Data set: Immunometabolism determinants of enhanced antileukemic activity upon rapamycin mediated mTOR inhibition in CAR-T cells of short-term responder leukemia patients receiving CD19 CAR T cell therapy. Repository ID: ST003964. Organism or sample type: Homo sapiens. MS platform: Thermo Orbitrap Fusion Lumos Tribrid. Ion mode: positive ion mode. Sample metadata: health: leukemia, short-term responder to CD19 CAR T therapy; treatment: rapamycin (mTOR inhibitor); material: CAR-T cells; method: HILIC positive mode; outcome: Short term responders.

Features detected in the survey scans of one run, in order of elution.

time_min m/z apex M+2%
1.63 118.065 3.6e5 -
1.63 170.118 3.5e5 -
1.63 115.075 2.6e5 -
1.63 330.264 2.4e5 -
1.63 121.101 2.2e5 -
1.63 169.086 2.0e5 -
1.63 386.276 1.8e5 -
1.63 311.269 1.6e5 -
1.63 154.123 1.5e5 -
1.63 168.113 1.4e5 -
1.63 214.144 1.4e5 -
1.63 212.128 1.3e5 -
1.63 325.222 1.2e5 -
1.63 408.223 1.1e5 -
1.63 168.102 1.1e5 -
1.63 165.091 1.1e5 -
1.64 387.289 2.7e5 -
1.64 361.274 2.2e5 -
1.64 389.305 1.8e5 -
1.64 196.072 1.7e5 -
1.64 429.190 1.6e5 -
1.64 139.075 1.5e5 -
1.64 110.060 1.5e5 -
1.64 141.091 1.4e5 -
1.64 292.191 1.4e5 -
1.64 153.102 1.4e5 -
1.64 254.175 1.3e5 -
1.64 169.097 1.2e5 -
1.64 156.102 1.2e5 -
1.64 117.102 1.1e5 -
1.65 385.274 3.5e5 -
1.65 363.289 2.0e5 -
1.65 258.206 1.7e5 -
1.65 152.107 1.6e5 -
1.65 328.233 1.5e5 -
1.65 426.234 1.5e5 -
1.65 311.206 1.2e5 -
1.65 337.274 1.2e5 -
1.66 81.017 5.4e5 -
1.66 474.327 1.6e5 -
1.66 131.070 1.5e5 -
1.67 230.175 1.2e5 -
1.68 103.131 1.5e6 -
1.68 372.259 2.4e5 -
1.68 274.165 1.6e5 -
1.68 200.128 1.5e5 -
1.68 272.222 1.3e5 -
1.68 254.211 1.2e5 -
1.69 518.353 1.9e5 -
1.69 706.538 1.5e5 -
1.70 702.213 1.5e5 -
1.70 253.165 1.1e5 -
1.71 339.289 4.1e5 -
1.71 179.118 2.6e5 -
1.71 401.160 1.3e5 -
1.72 354.337 1.5e5 -
1.72 293.175 1.2e5 -
1.73 81.045 6.6e5 -
1.73 416.285 1.8e5 -
1.74 124.059 6.9e5 -
1.74 97.040 2.3e5 -
1.74 452.395 1.4e5 -
1.74 629.195 1.3e5 -
1.74 726.540 1.2e5 -
1.75 80.025 3.4e5 -
1.77 314.218 1.3e5 -
1.78 289.007 4.7e5 -
1.78 460.312 1.4e5 -
1.79 80.021 2.8e5 -
1.80 89.060 6.5e5 -
1.80 133.086 5.3e5 -
1.81 121.966 1.2e6 -
1.81 251.975 2.2e5 -
1.81 89.071 1.7e5 -
1.82 240.181 2.0e5 -
1.83 212.149 9.7e5 -
1.83 177.112 2.7e5 -
1.83 701.559 1.4e5 -
1.83 107.070 1.1e5 -
1.83 133.086 6.7e5 -
1.83 208.170 3.2e5 -
1.83 358.244 1.6e5 -
1.83 321.131 1.3e5 -
1.84 130.086 3.2e5 -
1.84 102.131 3.0e5 -
1.84 107.086 1.8e5 -
1.84 152.090 1.3e5 -
1.85 244.191 1.5e6 -
1.85 89.060 1.2e6 -
1.85 81.045 6.6e5 -
1.85 198.185 2.4e5 -
1.85 154.086 1.2e5 -
1.86 96.044 2.1e5 -
1.86 266.173 1.4e5 -
1.86 180.175 1.2e5 -
1.86 218.154 1.1e5 -
1.87 168.983 2.5e5 -
1.87 254.248 1.6e5 -
1.88 121.966 1.3e6 -
1.88 80.049 1.2e6 -
1.88 271.014 8.4e5 -
1.88 394.155 2.9e5 -
1.88 79.042 1.6e5 -
1.88 731.606 1.3e5 -
1.88 733.556 1.1e5 -
1.89 124.052 7.5e5 -
1.89 119.060 5.1e5 -
1.89 165.983 2.0e5 -
1.89 254.139 1.2e5 -
1.90 402.270 1.4e5 -
1.91 647.459 8.6e5 12
1.91 785.501 1.2e5 -
1.92 239.149 9.0e5 -
1.92 100.076 6.0e5 -
1.92 256.176 3.0e5 -
1.92 396.979 1.3e5 -
1.92 675.543 1.2e5 -
1.94 121.966 1.4e6 -
1.94 261.131 1.2e5 -
1.95 81.045 7.7e5 -
1.95 446.296 1.3e5 -
1.96 336.326 2.3e5 -
1.96 227.009 1.5e5 -
1.96 246.243 1.2e5 -
1.96 214.144 1.2e5 -
1.96 778.573 1.2e5 -
1.97 144.975 2.2e5 -
1.98 102.131 4.8e5 -
1.98 706.592 1.7e5 -
1.99 300.202 3.5e5 -
1.99 283.175 2.9e5 -
1.99 453.369 1.3e5 -
2.00 254.024 1.6e5 -
2.01 812.695 5.5e5 -
2.01 212.165 3.3e5 -
2.01 230.175 2.5e5 -
2.01 214.987 1.9e5 -
2.01 153.091 1.6e5 -
2.01 193.122 1.3e5 -
2.01 321.315 1.2e5 -
2.01 242.175 1.2e5 -
2.02 632.633 2.4e5 -
2.02 794.684 2.3e5 -
2.02 195.138 1.5e5 -
2.02 211.997 1.5e5 -
2.03 81.045 7.2e5 -
2.03 144.988 5.0e5 -
2.03 630.618 3.2e5 -
2.04 144.988 4.9e5 -
2.04 102.131 4.3e5 -
2.04 813.684 4.1e5 -
2.04 792.670 4.0e5 -
2.04 810.681 1.1e6 -
2.04 445.120 1.4e5 -
2.06 148.097 7.4e5 -
2.06 604.602 1.3e5 -
2.06 766.655 1.2e5 -
2.07 784.665 3.9e5 -
2.07 254.248 1.3e5 -
2.08 144.975 3.2e5 -
2.08 144.977 3.0e5 -
2.09 705.586 4.4e5 -
2.09 344.228 3.8e5 -
2.09 702.587 2.5e5 -
2.09 102.122 1.3e5 -
2.09 392.228 1.2e5 -
2.10 100.076 7.2e5 -
2.10 540.535 2.5e5 -
2.10 554.176 1.9e5 -
2.10 373.098 1.4e5 -
2.10 167.107 1.2e5 -
2.10 408.223 1.2e5 -
2.11 327.201 1.3e5 -
2.11 181.122 1.2e5 -
2.12 139.123 8.2e5 -
2.12 496.421 1.3e5 -
2.13 125.071 3.9e5 -
2.13 665.460 1.6e5 -
2.13 272.015 1.5e5 -
2.14 211.993 3.7e5 -
2.14 150.055 1.7e5 -
2.14 728.603 1.7e5 -
2.14 110.021 1.2e5 -
2.15 250.025 6.1e5 -
2.15 135.080 2.2e5 -
2.15 230.248 1.9e5 -
2.15 299.149 1.6e5 -
2.15 144.994 1.2e5 -
2.15 808.583 1.1e5 -
2.16 97.076 6.7e5 -
2.17 126.972 1.5e5 -
2.17 102.123 1.5e5 -
2.18 139.123 7.5e5 -
2.18 168.065 3.6e5 -
2.18 388.254 2.8e5 -
2.18 280.191 1.3e5 -
2.19 264.269 2.6e5 -
2.19 316.321 2.6e5 -
2.19 502.498 1.4e5 -
2.20 682.561 8.6e5 13
2.20 520.508 8.5e5 -
2.20 184.108 1.2e5 -
2.21 81.070 1.6e5 -
2.21 212.991 1.5e5 -
2.21 538.519 1.3e5 -
2.22 722.553 1.4e5 -
2.22 165.102 1.3e5 -
2.23 432.280 2.0e5 -
2.24 100.076 7.0e5 -
2.24 97.076 5.8e5 -
2.24 157.170 3.3e5 -
2.24 216.159 1.4e5 -
2.25 288.290 6.0e5 -
2.25 198.149 2.5e5 -
2.25 610.184 1.2e5 -
2.25 210.113 1.2e5 -
2.28 139.123 7.7e5 -
2.29 81.045 7.1e5 -
2.32 231.124 1.2e5 -
2.33 121.966 1.0e6 -
2.33 205.004 1.1e5 -
2.34 476.306 1.3e5 -
2.35 253.021 1.1e6 -
2.35 100.076 6.9e5 -
2.35 81.045 6.9e5 -
2.35 97.076 6.7e5 -
2.35 814.687 2.6e5 -
2.38 310.919 1.6e5 -
2.38 138.066 1.3e5 -
2.39 211.997 1.3e5 -
2.40 79.021 8.7e5 -
2.40 97.076 6.0e5 -
2.40 157.061 1.3e5 -
2.42 121.966 1.4e6 -
2.42 94.065 1.2e5 -
2.43 100.076 7.4e5 -
2.44 504.041 1.4e5 -
2.45 811.602 1.1e5 -
2.46 103.955 1.4e6 -
2.47 121.966 1.4e6 -
2.47 809.581 1.5e5 -
2.48 805.548 1.6e5 -
2.49 807.564 2.4e5 -
2.49 208.999 2.4e5 -
2.51 174.149 1.1e6 -
2.51 214.142 1.6e5 -
2.51 98.096 1.1e5 -
2.52 144.991 2.6e5 -
2.55 81.045 7.2e5 -
2.56 156.138 2.8e5 -
2.57 783.565 2.1e5 -
2.57 222.149 1.9e5 -
2.57 198.185 1.2e5 -
2.58 139.123 8.0e5 -
2.58 148.097 5.8e5 -
2.58 163.123 4.3e5 -
2.58 277.191 3.9e5 -
2.59 372.102 2.0e5 -
2.59 139.988 1.3e5 -
2.61 97.076 6.2e5 -
2.61 79.021 6.1e5 -
2.61 537.535 1.2e5 -
2.63 100.076 7.0e5 -
2.66 139.123 7.7e5 -
2.66 102.123 2.3e5 -
2.67 144.975 3.2e5 -
2.67 134.060 2.4e5 -
2.67 334.186 1.3e5 -
2.67 565.566 1.3e5 -
2.68 759.564 7.9e5 -
2.68 785.581 1.4e5 -
2.68 211.997 1.4e5 -
2.69 298.097 6.3e5 -
2.69 218.212 1.2e5 -
2.70 146.060 1.5e5 -
2.70 290.105 1.2e5 -
2.71 146.988 2.3e5 -
2.71 655.565 1.4e5 -
2.72 152.071 8.7e5 -
2.72 235.913 3.8e5 -
2.72 233.915 3.7e5 -
2.72 187.957 2.0e5 -
2.72 146.973 1.5e5 -
2.73 750.406 1.1e5 -
2.74 97.076 6.0e5 -
2.74 209.158 1.1e5 -
2.75 169.966 1.7e5 -
2.75 181.170 1.2e5 -
2.76 368.425 3.6e5 -
2.76 429.089 1.6e5 -
2.76 102.134 1.2e5 -
2.76 293.175 1.1e5 -
2.77 254.024 1.7e5 -
2.78 139.123 8.0e5 -
2.78 102.124 2.1e5 -
2.79 146.987 2.0e5 -
2.80 164.007 1.5e5 -
2.80 107.060 1.4e5 -
2.81 208.154 9.5e5 -
2.81 631.565 1.3e5 -
2.81 123.092 1.3e5 -
2.82 81.045 7.4e5 -
2.82 776.558 2.2e5 -
2.84 100.076 7.2e5 -
2.84 140.082 1.2e5 -
2.84 701.559 1.1e5 -
2.86 97.076 7.5e5 -
2.86 211.144 1.1e5 -
2.87 304.300 1.5e5 -
2.88 750.542 4.8e5 -
2.88 254.018 3.3e5 -
2.88 397.963 2.2e5 -
2.88 778.573 2.2e5 -
2.88 777.563 1.7e5 -
2.88 205.170 1.3e5 -
2.89 752.557 5.2e5 -
2.89 186.993 2.1e5 -
2.89 604.538 1.4e5 -
2.89 271.025 1.4e5 -
2.90 99.055 4.0e5 -
2.90 221.092 2.5e5 -
2.90 321.315 1.3e5 -
2.90 210.112 1.2e5 -
2.90 151.112 1.1e5 -
2.91 748.527 2.5e5 -
2.94 416.215 1.2e5 -
2.95 603.535 2.7e5 -
2.95 139.112 1.2e5 -
2.96 316.321 1.4e5 -
2.96 591.535 1.3e5 -
2.96 339.289 1.2e5 -
2.97 147.055 1.8e5 -
2.97 198.185 1.2e5 -
2.97 380.228 1.2e5 -
2.98 724.527 6.7e5 -
2.98 144.986 5.2e5 -
2.99 749.531 1.7e5 -
3.01 577.519 1.2e6 -
3.01 139.123 6.4e5 -
3.01 766.560 2.5e5 -
3.01 178.288 1.6e5 -
3.02 412.321 1.2e5 -
3.02 438.990 1.1e5 -
3.05 578.522 4.9e5 -
3.06 181.033 1.2e5 -
3.06 341.305 1.1e5 -
3.07 102.131 7.0e5 -
3.07 726.540 1.8e5 -
3.07 792.552 1.5e5 -
3.07 166.086 1.1e5 -
3.07 507.301 1.3e5 -
3.07 426.394 1.1e5 -
3.08 104.134 1.2e5 -
3.09 768.553 5.4e5 -
3.09 548.328 1.6e5 -
3.09 794.567 1.4e5 -
3.09 134.096 1.2e5 -
3.09 793.557 1.2e5 -
3.10 178.071 3.3e5 -
3.11 703.213 1.2e5 -
3.11 295.210 1.1e5 -
3.12 247.094 3.8e5 -
3.13 288.290 3.3e5 -
3.13 702.542 1.5e5 -
3.14 210.009 3.9e5 -
3.14 102.123 2.4e5 -
3.14 175.087 2.0e5 -
3.14 254.024 2.0e5 -
3.15 339.185 2.4e5 -
3.16 144.989 4.8e5 -
3.16 432.238 1.4e5 -
3.17 144.988 4.9e5 -
3.18 121.966 1.4e6 -
3.19 146.989 1.2e5 -
3.21 816.702 1.3e5 -
3.21 126.972 1.3e5 -
3.21 321.315 1.2e5 -
3.21 766.535 1.2e5 -
3.22 81.045 7.2e5 -
3.22 209.117 1.3e5 -
3.22 796.621 1.2e5 -
3.23 565.566 1.1e5 -
3.24 144.975 2.2e5 -
3.25 95.060 4.3e5 -
3.26 144.985 6.0e5 -
3.26 740.523 1.2e5 -
3.27 137.079 5.5e5 -
3.27 836.614 1.5e5 -
3.27 154.086 1.2e5 -
3.28 167.093 1.6e5 -
3.28 139.050 1.4e5 -
3.30 230.004 2.4e5 -
3.31 276.196 3.2e5 -
3.31 248.059 1.7e5 -
3.31 200.201 1.3e5 -
3.32 136.062 1.2e6 -
3.32 81.045 7.4e5 -
3.32 808.584 4.3e5 -
3.32 103.134 1.2e5 -
3.33 810.600 6.5e5 -
